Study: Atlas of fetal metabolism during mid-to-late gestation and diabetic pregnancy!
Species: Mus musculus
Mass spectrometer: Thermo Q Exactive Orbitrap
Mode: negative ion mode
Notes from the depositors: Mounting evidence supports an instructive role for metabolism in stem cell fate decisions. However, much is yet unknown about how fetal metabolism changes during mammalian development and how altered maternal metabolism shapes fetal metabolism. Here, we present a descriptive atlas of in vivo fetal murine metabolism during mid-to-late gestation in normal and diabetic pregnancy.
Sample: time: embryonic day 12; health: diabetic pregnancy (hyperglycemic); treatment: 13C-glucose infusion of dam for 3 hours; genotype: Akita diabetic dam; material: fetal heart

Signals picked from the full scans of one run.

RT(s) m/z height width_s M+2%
437 387.1637 1.3e5 19 -
437 184.0601 1.0e5 72 -
437 369.1099 7.4e4 25 -
437 370.1129 6.9e4 34 -
437 203.0548 6.3e4 46 -
437 402.1630 6.2e4 15 -
437 404.1118 6.0e4 25 -
437 209.0079 5.7e4 28 -
437 270.0280 5.2e4 28 -
437 170.0444 5.0e4 40 -
437 329.1231 4.6e4 78 -
437 198.0064 4.6e4 40 -
437 212.0044 4.5e4 19 -
437 229.9953 4.5e4 18 -
437 217.0706 3.9e4 60 -
437 96.9759 3.7e4 421 -
437 371.1173 3.6e4 15 -
437 318.1542 2.6e4 15 -
441 630.1187 2.2e5 18 -
441 336.0961 2.0e5 19 -
441 307.1136 2.0e5 55 -
441 146.0232 1.8e5 28 -
441 432.1276 1.5e5 31 28
441 173.0441 1.5e5 43 -
441 180.0288 1.5e5 25 -
441 367.1026 1.5e5 31 -
441 145.0788 1.3e5 12 -
441 308.0823 1.3e5 49 -
441 755.1336 1.2e5 15 -
441 112.0500 1.2e5 65 -
441 313.1341 1.1e5 31 -
441 90.0262 1.1e5 43 -
441 438.1478 9.2e4 24 -
441 182.0648 9.0e4 34 -
441 88.0477 8.6e4 18 -
441 114.0263 8.6e4 34 -
441 273.0747 8.4e4 25 -
441 312.0856 8.2e4 24 -
441 880.1463 8.0e4 15 -
441 395.0785 7.8e4 25 -
441 211.0813 7.7e4 22 -
441 88.0294 6.6e4 25 -
441 366.1076 6.5e4 18 -
441 379.1441 6.2e4 12 -
441 309.1203 5.2e4 28 -
441 131.0576 5.1e4 15 -
441 417.1866 4.8e4 28 -
441 152.0426 4.7e4 15 -
441 232.0239 4.5e4 28 -
441 507.0998 4.3e4 15 -
441 95.0123 4.2e4 37 -
441 372.1286 4.1e4 28 -
441 103.0296 4.0e4 25 -
441 222.0608 3.4e4 34 -
441 309.0767 2.5e4 21 -
444 170.9955 2.3e5 87 -
444 787.1140 2.1e5 25 15
444 118.0395 2.1e5 31 -
444 310.1241 2.0e5 22 27
444 145.0402 1.7e5 15 -
444 143.0335 1.6e5 46 -
444 123.0470 1.3e5 31 -
444 191.0548 1.3e5 40 -
444 511.1591 1.3e5 15 -
444 131.0334 1.2e5 40 -
444 181.0615 1.1e5 31 -
444 102.0262 1.1e5 28 -
444 316.1447 1.1e5 18 -
444 167.0642 9.5e4 34 -
444 636.1733 9.1e4 12 -
444 228.0803 7.9e4 22 -
444 115.0297 7.3e4 34 -
444 262.0559 7.2e4 31 -
444 190.0345 6.9e4 68 -
444 436.1112 6.4e4 25 -
444 386.1453 6.1e4 15 -
444 277.0578 6.0e4 28 -
444 365.3496 5.8e4 19 -
444 253.0557 5.3e4 25 -
444 667.1169 4.8e4 22 -
444 255.0758 4.6e4 18 -
444 364.1015 4.6e4 28 -
444 184.0714 4.5e4 25 -
444 72.0157 4.5e4 28 -
444 401.0985 4.3e4 21 -
444 144.0368 4.3e4 34 -
444 527.0858 4.1e4 12 -
444 232.0816 3.8e4 28 -
444 596.0829 3.5e4 15 -
444 123.9830 3.4e4 34 -
444 145.0853 3.3e4 15 -
444 145.0369 3.3e4 18 -
444 202.0344 3.2e4 15 -
447 327.1308 2.3e5 19 -
447 328.1339 1.7e5 22 -
447 180.0581 1.6e5 31 -
447 370.7652 1.5e5 22 -
447 105.0363 1.5e5 31 -
447 361.0910 1.5e5 22 -
447 74.0224 1.2e5 34 -
447 242.0967 1.1e5 25 -
447 214.0132 9.0e4 22 -
447 146.0575 8.8e4 28 -
447 73.5678 8.8e4 19 -
447 91.0296 7.8e4 43 -
447 397.1217 7.3e4 19 -
447 125.0164 7.2e4 25 -
447 279.0760 6.1e4 22 -
447 349.0647 5.8e4 25 -
447 330.1408 5.8e4 15 -
447 162.0474 5.4e4 61 -
447 343.0804 5.1e4 37 -
447 149.0738 5.1e4 31 -
447 393.1080 5.0e4 12 -
447 912.1280 4.8e4 18 -
447 277.8223 3.9e4 25 -
447 351.0713 3.8e4 15 -
447 150.0214 3.6e4 22 -
447 88.0306 3.5e4 15 -
447 77.0378 3.4e4 18 -
447 165.0479 3.3e4 21 -
447 83.0123 3.2e4 22 -
447 356.1486 3.0e4 15 -
447 164.0542 2.7e4 25 -
450 311.1085 2.0e5 22 27
450 236.0765 1.9e5 25 -
450 113.0341 1.9e5 28 -
450 267.0906 1.7e5 25 -
450 391.1014 1.6e5 22 -
450 145.0798 1.5e5 15 -
450 383.0984 1.3e5 28 -
450 376.1000 1.3e5 21 -
450 317.1286 1.2e5 19 -
450 268.0941 1.1e5 21 -
450 114.0182 9.7e4 25 -
450 292.0578 9.3e4 18 -
450 182.9910 9.3e4 80 -
450 116.0337 8.1e4 34 -
450 291.0849 7.5e4 12 -
450 389.1191 7.4e4 43 -
450 241.0108 7.3e4 28 -
450 377.1027 7.1e4 25 -
450 793.1691 6.8e4 19 -
450 365.1348 6.5e4 28 -
450 110.0068 6.2e4 15 -
450 167.0423 6.2e4 28 -
450 382.1203 5.8e4 15 -
450 237.0799 5.8e4 31 -
450 418.1124 5.5e4 15 -
450 363.0975 5.4e4 15 -
450 314.1184 4.9e4 18 -
450 238.0832 4.7e4 25 -
450 204.0324 4.4e4 28 -
450 239.0865 4.0e4 18 -
450 359.1185 3.7e4 15 -
453 417.0936 1.6e5 18 -
453 164.9934 1.2e5 31 -
453 255.0081 1.2e5 18 -
453 321.1290 1.1e5 18 -
453 193.0341 9.1e4 46 -
453 165.0122 8.8e4 18 -
453 269.0972 8.2e4 25 -
453 371.0818 5.6e4 34 -
453 414.0839 5.0e4 12 -
453 126.0545 4.9e4 31 -
453 163.0509 3.9e4 37 -
453 295.0926 3.7e4 21 -
453 231.0045 3.2e4 59 -
456 221.0759 2.1e5 24 21
456 471.1033 1.4e5 21 -
456 433.0552 1.0e5 12 -
456 299.1180 7.3e4 24 -
456 466.1214 7.1e4 12 -
456 569.1843 5.2e4 12 -
456 139.0055 4.8e4 55 -
456 188.1028 3.8e4 12 -
456 284.0976 3.5e4 12 -
456 121.0425 3.3e4 24 -
456 170.0191 3.2e4 15 -
456 394.1110 3.1e4 18 -
456 182.9291 3.0e4 158 -
459 326.1079 1.7e5 18 -
459 286.1122 1.3e5 30 -
459 327.1113 9.6e4 18 -
459 328.1150 9.3e4 21 -
459 286.0462 8.0e4 18 -
459 293.0415 6.8e4 18 -
459 164.9610 6.6e4 24 -
459 292.1341 6.4e4 30 -
459 271.0597 6.1e4 15 -
459 182.8968 5.4e4 109 -
459 308.0412 4.9e4 21 -
459 292.0621 4.3e4 21 -
459 217.0818 4.3e4 40 -
459 151.0167 2.6e4 18 -
462 150.0576 2.2e5 12 -
462 152.5331 1.9e5 21 -
462 264.1081 1.7e5 21 -
462 599.1619 1.4e5 15 -
462 579.1457 1.1e5 18 -
462 573.1254 9.8e4 18 -
462 332.1282 9.4e4 18 -
462 324.0924 8.0e4 24 -
462 574.1284 6.4e4 18 -
462 596.1516 6.4e4 12 -
462 236.0224 5.5e4 37 -
462 576.1354 4.3e4 15 -
462 272.0881 3.6e4 34 -
462 497.1460 3.6e4 18 -
465 341.1076 2.1e5 21 -
465 130.9994 2.0e5 21 -
465 444.1705 1.9e5 21 -
465 146.0373 1.8e5 21 -
465 146.0903 1.5e5 21 -
465 290.0618 1.3e5 28 -
465 148.0447 5.9e4 12 -
465 96.9566 4.4e4 18 -
465 71.5149 4.3e4 21 -
465 302.0981 4.2e4 15 -
465 521.1303 3.9e4 12 -
465 217.0130 3.9e4 18 -
465 165.0430 3.8e4 18 -
465 488.1602 3.7e4 18 -
465 147.0944 3.6e4 24 -
465 306.0936 3.2e4 15 -
465 314.0613 3.2e4 12 -
465 179.9959 2.1e4 21 -
468 144.0049 2.2e5 55 -
468 145.9971 1.7e5 21 -
468 293.0979 1.4e5 37 -
468 489.1408 8.6e4 24 -
468 308.0974 8.4e4 21 -
468 146.0320 7.6e4 24 -
468 199.0363 6.6e4 52 -
468 309.1008 4.3e4 18 -
468 147.0003 4.2e4 21 -
468 148.0571 4.0e4 28 -
468 148.0033 3.7e4 34 -
468 173.0554 3.6e4 18 -
468 107.0438 3.4e4 18 -
468 170.0331 3.2e4 28 -
468 762.2104 3.2e4 12 -
468 72.0076 3.0e4 41 -
468 254.2480 2.5e4 121 -
471 475.1445 2.2e5 21 -
471 173.0077 1.8e5 71 -
471 282.0279 1.8e5 27 -
471 204.0501 1.5e5 24 -
471 146.0926 1.2e5 21 -
471 292.0662 8.7e4 31 -
471 302.0539 7.3e4 28 -
471 472.1343 6.8e4 18 -
471 267.0713 6.8e4 34 -
471 294.1011 6.7e4 27 -
471 357.1326 6.2e4 34 -
471 361.1005 5.7e4 15 -
471 251.0552 5.0e4 12 -
471 169.0297 4.5e4 31 -
471 386.1290 4.4e4 18 -
471 310.1040 4.2e4 12 -
471 106.0405 4.1e4 25 -
471 652.1903 4.1e4 18 -
471 191.0652 3.6e4 34 -
474 175.0234 1.9e5 21 24
474 254.3961 1.8e5 25 -
474 258.0376 1.4e5 18 -
474 201.0585 1.3e5 18 -
474 104.0612 1.3e5 21 -
474 397.1130 1.2e5 18 -
474 659.2291 1.1e5 19 -
474 96.9576 1.0e5 25 -
474 244.0161 9.5e4 25 -
474 202.0620 9.1e4 18 -
474 809.1932 7.3e4 25 -
474 295.1045 7.0e4 21 -
474 316.0833 5.8e4 25 -
474 317.0865 5.6e4 28 -
474 343.1086 5.5e4 19 -
474 226.0475 5.4e4 28 -
474 189.0392 5.3e4 59 -
474 152.0006 5.2e4 27 -
474 144.0651 5.2e4 40 -
474 247.0924 4.9e4 21 -
474 287.1001 4.9e4 15 -
474 242.0788 4.6e4 25 -
474 149.0482 3.7e4 18 -
474 296.1078 3.0e4 18 -
474 182.0310 2.4e4 15 -
474 544.1663 2.4e4 12 -
477 382.0978 2.4e5 22 -
477 146.0229 2.4e5 31 -
477 146.0504 2.2e5 28 -
477 427.1235 2.2e5 19 -
477 168.0416 2.1e5 25 -
477 147.0415 2.0e5 28 -
477 168.0265 1.6e5 34 -
477 200.0680 1.6e5 22 -
477 228.0632 1.5e5 22 -
477 280.0347 1.5e5 22 -
477 95.9603 1.4e5 22 -
477 146.0518 1.2e5 25 -
477 315.0798 1.1e5 31 -
477 365.1233 9.1e4 19 -
477 294.0503 9.0e4 15 -
477 174.0101 8.7e4 22 -
477 476.1630 8.6e4 22 -
477 660.2325 7.7e4 19 -
477 132.0222 6.8e4 22 -
477 98.9723 6.7e4 22 -
477 661.2354 6.0e4 12 -
477 174.0512 5.9e4 16 -
477 245.0553 5.0e4 19 -
477 842.2943 4.8e4 12 -
477 477.1663 4.5e4 18 -
477 441.1028 4.1e4 15 -
477 478.1699 4.0e4 15 -
477 498.1460 4.0e4 21 -
477 156.0652 3.9e4 31 -
477 548.1886 3.5e4 19 -
477 167.0333 2.4e4 19 -
480 156.0286 2.2e5 22 -
480 145.9981 1.1e5 25 -
480 173.9778 1.1e5 22 -
480 132.0233 1.0e5 19 -
480 351.0924 5.7e4 22 -
480 244.0196 5.7e4 25 -
480 278.0507 5.2e4 55 -
480 343.0900 5.1e4 16 -
480 218.0295 4.8e4 59 -
480 180.9508 4.7e4 34 -
480 337.1272 2.1e4 25 -
484 132.0114 1.5e5 19 -
484 132.0347 1.1e5 19 -
484 183.0285 5.5e4 102 -
484 133.0258 4.6e4 22 -
484 213.0157 4.4e4 22 -
484 266.0404 3.8e4 15 -
484 343.1257 3.8e4 19 -
484 645.2132 3.6e4 13 -
484 349.1189 3.6e4 31 -
484 321.0861 3.4e4 22 -
484 127.0386 2.6e4 47 -
484 90.0455 2.6e4 22 -
484 244.1605 2.4e4 22 -
484 166.0648 2.1e4 83 -
484 134.0184 2.1e4 16 -
484 173.0805 2.1e4 113 -
487 174.0331 2.0e5 19 -
487 174.0473 2.0e5 19 -
487 334.1243 1.5e5 22 -
487 174.1014 1.3e5 16 -
487 301.0641 1.2e5 16 -
487 175.0365 1.2e5 22 -
487 99.0072 1.1e5 22 -
487 178.0530 1.0e5 22 -
487 131.0811 9.8e4 22 -
487 174.0292 7.9e4 22 -
487 302.0676 5.4e4 16 -
487 191.0090 4.8e4 19 -
487 174.0270 4.5e4 16 -
487 357.1055 4.5e4 13 -
487 303.0711 4.3e4 19 -
487 117.0088 2.7e4 22 -
487 141.0178 2.1e4 56 -
487 224.0818 1.8e4 455 -
487 230.9852 1.8e4 58 -
490 132.0127 1.5e5 19 -
490 132.0342 1.0e5 16 -
490 131.9882 7.8e4 19 -
490 116.0055 7.5e4 25 -
490 243.0976 6.1e4 19 -
490 374.0845 5.7e4 22 -
490 329.0592 5.5e4 13 -
490 174.0067 5.4e4 25 -
490 392.0952 4.2e4 25 -
490 174.0251 4.1e4 19 -
490 174.0551 4.0e4 19 -
490 132.0071 3.9e4 25 -
490 247.0385 3.4e4 22 -
490 209.0078 3.0e4 54 -
490 320.0611 2.7e4 16 -
490 157.0603 1.4e4 22 -
493 300.0479 1.7e5 25 -
493 159.0284 1.6e5 28 -
493 287.0489 1.6e5 16 -
493 384.0770 1.6e5 19 -
493 190.9900 7.4e4 38 -
493 83.0123 6.9e4 41 -
493 343.1166 4.9e4 16 -
493 289.0558 4.9e4 13 -
493 337.0770 4.8e4 19 -
493 397.1285 4.4e4 25 -
493 191.0887 3.9e4 19 -
493 162.0393 3.8e4 41 -
493 132.0085 3.8e4 16 -
493 155.0140 3.7e4 16 -
493 191.0256 3.6e4 35 -
493 147.0757 3.5e4 25 -
493 306.0490 3.4e4 13 -
493 283.0972 3.4e4 25 -
